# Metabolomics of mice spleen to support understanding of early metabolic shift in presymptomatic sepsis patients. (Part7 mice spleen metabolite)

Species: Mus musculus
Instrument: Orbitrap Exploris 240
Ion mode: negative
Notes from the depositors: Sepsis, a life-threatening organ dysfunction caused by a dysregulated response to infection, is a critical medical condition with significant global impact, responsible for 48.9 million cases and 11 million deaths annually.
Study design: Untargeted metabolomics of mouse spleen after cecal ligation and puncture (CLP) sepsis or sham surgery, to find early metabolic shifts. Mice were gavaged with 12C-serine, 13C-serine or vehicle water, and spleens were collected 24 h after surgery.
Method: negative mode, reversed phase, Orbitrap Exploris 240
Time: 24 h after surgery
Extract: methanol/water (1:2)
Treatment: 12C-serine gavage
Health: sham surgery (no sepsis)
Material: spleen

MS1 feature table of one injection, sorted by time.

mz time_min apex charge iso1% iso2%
246.874 1.27 2.7e5 - - -
157.845 1.27 2.0e5 - - -
209.067 1.27 1.9e5 - - -
194.104 1.27 1.6e5 - - -
159.842 1.27 1.6e5 - - -
247.041 1.27 1.4e5 - - -
119.035 1.27 1.3e5 - - -
287.148 1.27 9.5e4 - - -
134.988 1.27 9.5e4 - - -
264.935 1.27 8.6e4 - - -
208.901 1.27 8.4e4 - - -
218.930 1.27 6.5e4 - - -
254.906 1.27 6.0e4 - - -
248.871 1.27 5.3e4 - - -
113.024 1.27 5.0e4 - - -
272.063 1.27 4.0e4 - - -
230.126 1.28 1.9e5 - - -
308.099 1.28 1.7e5 1 12 -
180.974 1.28 1.5e5 - - -
333.932 1.28 1.5e5 - - -
297.955 1.28 1.3e5 - - -
277.973 1.28 1.2e5 - - -
339.898 1.28 1.0e5 - - -
341.895 1.28 1.0e5 - - -
307.915 1.28 7.0e4 - - -
313.950 1.28 5.4e4 - - -
299.952 1.28 5.1e4 - - -
323.979 1.28 3.7e4 - - -
301.926 1.28 3.7e4 - - -
164.836 1.29 2.9e5 - - -
205.840 1.29 2.8e5 - - -
207.837 1.29 2.8e5 - - -
197.808 1.29 2.5e5 - - -
195.811 1.29 1.9e5 - - -
199.805 1.29 1.1e5 - - -
255.822 1.29 1.1e5 - - -
163.847 1.29 1.1e5 - - -
161.850 1.29 1.1e5 - - -
209.834 1.29 8.4e4 - - -
219.863 1.29 5.7e4 - - -
